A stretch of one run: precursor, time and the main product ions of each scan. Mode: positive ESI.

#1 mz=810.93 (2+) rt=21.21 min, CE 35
(666.06, 150)|(679.85, 382)|
(680.55, 327)|(722.69, 208)|
(736.63, 999)|(737.62, 222)|
(788.14, 157)|(1065.57, 94)|
(1164.59, 190)|(1165.55, 139)

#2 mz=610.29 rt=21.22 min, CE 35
(195.13, 151)|(236.23, 80)|
(365.27, 133)|(368.27, 137)|
(397.21, 999)|(398.30, 265)|
(436.16, 111)|(448.31, 974)|
(449.29, 266)|(577.29, 256)

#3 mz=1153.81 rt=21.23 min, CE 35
(827.33, 213)|(938.96, 174)|
(966.85, 143)|(1037.97, 999)|
(1038.76, 793)|(1042.57, 134)|
(1055.73, 168)|(1056.49, 297)|
(1065.25, 160)|(1097.01, 180)

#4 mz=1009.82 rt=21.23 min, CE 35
(657.25, 477)|(668.50, 472)|
(827.40, 442)|(837.75, 514)|
(853.00, 484)|(898.58, 453)|
(908.34, 481)|(939.54, 999)|
(966.49, 704)|(967.17, 721)

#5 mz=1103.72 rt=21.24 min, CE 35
(485.25, 131)|(632.39, 128)|
(647.44, 206)|(665.34, 999)|
(666.33, 380)|(892.46, 129)|
(1043.44, 272)|(1044.49, 190)|
(1083.66, 271)|(1084.62, 149)

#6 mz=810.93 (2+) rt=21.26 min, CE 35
(666.15, 276)|(680.12, 942)|
(681.04, 220)|(723.03, 152)|
(736.42, 850)|(737.08, 999)|
(1065.52, 155)|(1164.53, 218)|
(1165.54, 179)|(1221.69, 173)

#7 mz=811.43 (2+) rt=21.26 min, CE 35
(666.00, 127)|(679.89, 370)|
(680.53, 326)|(722.64, 170)|
(736.63, 999)|(737.48, 176)|
(788.10, 159)|(1065.61, 76)|
(1164.51, 175)|(1165.58, 152)

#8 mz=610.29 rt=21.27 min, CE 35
(195.10, 146)|(236.17, 79)|
(365.30, 138)|(368.37, 94)|
(397.25, 999)|(398.31, 217)|
(436.14, 131)|(448.31, 955)|
(449.31, 228)|(577.37, 233)

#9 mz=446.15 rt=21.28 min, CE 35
(226.15, 77)|(254.12, 999)|
(255.22, 133)|(272.20, 24)|
(382.20, 23)|(400.24, 165)|
(401.22, 38)|(418.23, 50)|
(428.20, 130)|(429.15, 34)

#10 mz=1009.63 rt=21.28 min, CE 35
(647.87, 864)|(696.85, 816)|
(827.25, 919)|(852.48, 821)|
(853.53, 773)|(883.82, 686)|
(907.94, 866)|(939.74, 883)|
(966.18, 993)|(967.21, 999)

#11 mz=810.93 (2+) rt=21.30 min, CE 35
(666.14, 235)|(680.06, 999)|
(681.09, 137)|(722.61, 211)|
(736.40, 730)|(737.09, 812)|
(788.20, 153)|(1065.62, 130)|
(1164.56, 234)|(1165.58, 179)

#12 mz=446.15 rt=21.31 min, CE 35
(226.08, 82)|(254.15, 999)|
(255.25, 146)|(272.22, 34)|
(382.26, 28)|(400.19, 149)|
(401.27, 35)|(418.29, 57)|
(428.23, 121)|(429.29, 31)

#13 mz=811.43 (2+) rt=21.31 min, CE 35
(666.14, 370)|(680.13, 861)|
(681.11, 195)|(723.20, 167)|
(736.39, 999)|(737.10, 975)|
(787.94, 191)|(1065.51, 159)|
(1164.65, 314)|(1165.70, 150)

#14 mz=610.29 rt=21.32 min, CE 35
(195.23, 159)|(365.35, 123)|
(368.22, 115)|(397.28, 995)|
(398.33, 233)|(436.28, 128)|
(448.25, 999)|(449.25, 268)|
(577.42, 209)|(578.40, 85)

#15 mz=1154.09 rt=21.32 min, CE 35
(696.90, 113)|(752.41, 102)|
(810.54, 133)|(827.26, 240)|
(939.44, 118)|(1032.07, 135)|
(1038.35, 999)|(1039.29, 186)|
(1064.97, 139)|(1111.07, 217)

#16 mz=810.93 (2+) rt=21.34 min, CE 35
(665.86, 149)|(679.83, 448)|
(680.54, 366)|(722.65, 110)|
(736.62, 999)|(737.53, 235)|
(787.96, 115)|(1164.54, 178)|
(1165.61, 127)|(1221.55, 97)

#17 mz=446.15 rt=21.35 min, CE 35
(226.17, 87)|(254.15, 999)|
(255.16, 149)|(272.18, 32)|
(382.21, 33)|(400.21, 196)|
(401.27, 42)|(418.24, 66)|
(428.26, 140)|(429.30, 33)

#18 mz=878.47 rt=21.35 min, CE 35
(392.42, 54)|(408.33, 661)|
(409.49, 221)|(570.49, 85)|
(716.43, 965)|(717.45, 370)|
(718.52, 74)|(732.47, 999)|
(733.43, 427)|(734.56, 100)

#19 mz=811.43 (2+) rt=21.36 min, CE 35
(665.89, 191)|(680.10, 967)|
(681.00, 226)|(722.66, 286)|
(736.38, 999)|(737.10, 962)|
(788.12, 271)|(793.57, 157)|
(1164.60, 263)|(1165.64, 192)

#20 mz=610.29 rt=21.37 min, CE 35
(195.19, 174)|(365.24, 85)|
(396.60, 83)|(397.29, 818)|
(398.37, 222)|(436.24, 120)|
(448.24, 999)|(449.30, 216)|
(577.31, 245)|(578.34, 121)

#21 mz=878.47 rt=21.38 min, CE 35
(390.36, 71)|(408.44, 709)|
(409.41, 218)|(570.42, 66)|
(716.55, 999)|(717.52, 401)|
(718.51, 81)|(732.51, 969)|
(733.50, 354)|(734.60, 83)

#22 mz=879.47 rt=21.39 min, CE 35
(390.38, 78)|(408.39, 679)|
(409.37, 217)|(570.43, 91)|
(716.50, 884)|(717.48, 379)|
(718.45, 118)|(732.51, 999)|
(733.53, 360)|(734.52, 97)

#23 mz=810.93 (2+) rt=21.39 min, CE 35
(666.13, 186)|(680.04, 575)|
(681.07, 150)|(723.13, 87)|
(736.65, 999)|(737.58, 217)|
(788.22, 97)|(1164.63, 182)|
(1165.63, 117)|(1221.66, 92)

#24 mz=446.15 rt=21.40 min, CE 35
(226.18, 76)|(254.08, 999)|
(255.13, 133)|(382.24, 29)|
(400.18, 172)|(401.36, 45)|
(418.21, 56)|(428.22, 120)|
(429.30, 32)

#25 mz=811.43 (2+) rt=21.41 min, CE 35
(666.06, 184)|(679.83, 352)|
(680.53, 312)|(722.71, 195)|
(736.63, 999)|(737.61, 195)|
(788.16, 142)|(1065.56, 104)|
(1164.60, 189)|(1165.62, 141)

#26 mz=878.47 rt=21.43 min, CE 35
(390.39, 59)|(408.37, 664)|
(409.37, 180)|(570.42, 83)|
(716.50, 917)|(717.52, 375)|
(718.54, 97)|(732.55, 999)|
(733.51, 374)|(734.51, 111)

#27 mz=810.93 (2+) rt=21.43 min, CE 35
(666.09, 168)|(680.08, 745)|
(681.12, 122)|(722.58, 172)|
(736.64, 999)|(737.67, 225)|
(788.20, 200)|(1164.60, 228)|
(1165.65, 126)|(1221.67, 107)

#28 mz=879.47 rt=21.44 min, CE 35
(390.41, 48)|(408.41, 668)|
(409.41, 153)|(570.59, 99)|
(716.47, 898)|(717.44, 327)|
(718.60, 75)|(732.49, 999)|
(733.46, 376)|(734.50, 94)

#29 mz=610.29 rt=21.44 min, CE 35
(195.17, 187)|(236.17, 96)|
(365.30, 102)|(397.23, 999)|
(398.28, 264)|(436.30, 104)|
(448.24, 971)|(449.30, 286)|
(577.34, 233)|(578.31, 105)

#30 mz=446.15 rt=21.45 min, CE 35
(226.22, 80)|(254.10, 999)|
(255.11, 119)|(382.32, 29)|
(400.22, 150)|(401.24, 23)|
(418.18, 78)|(419.17, 22)|
(428.21, 155)|(429.19, 31)

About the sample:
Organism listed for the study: Solanum melongena
Acquired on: LTQ-FT (Thermo Fisher Scientific)
Run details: organism: Solanum melongena; cultivar: Senryounigou; tissue: flesh of fruit
Dataset: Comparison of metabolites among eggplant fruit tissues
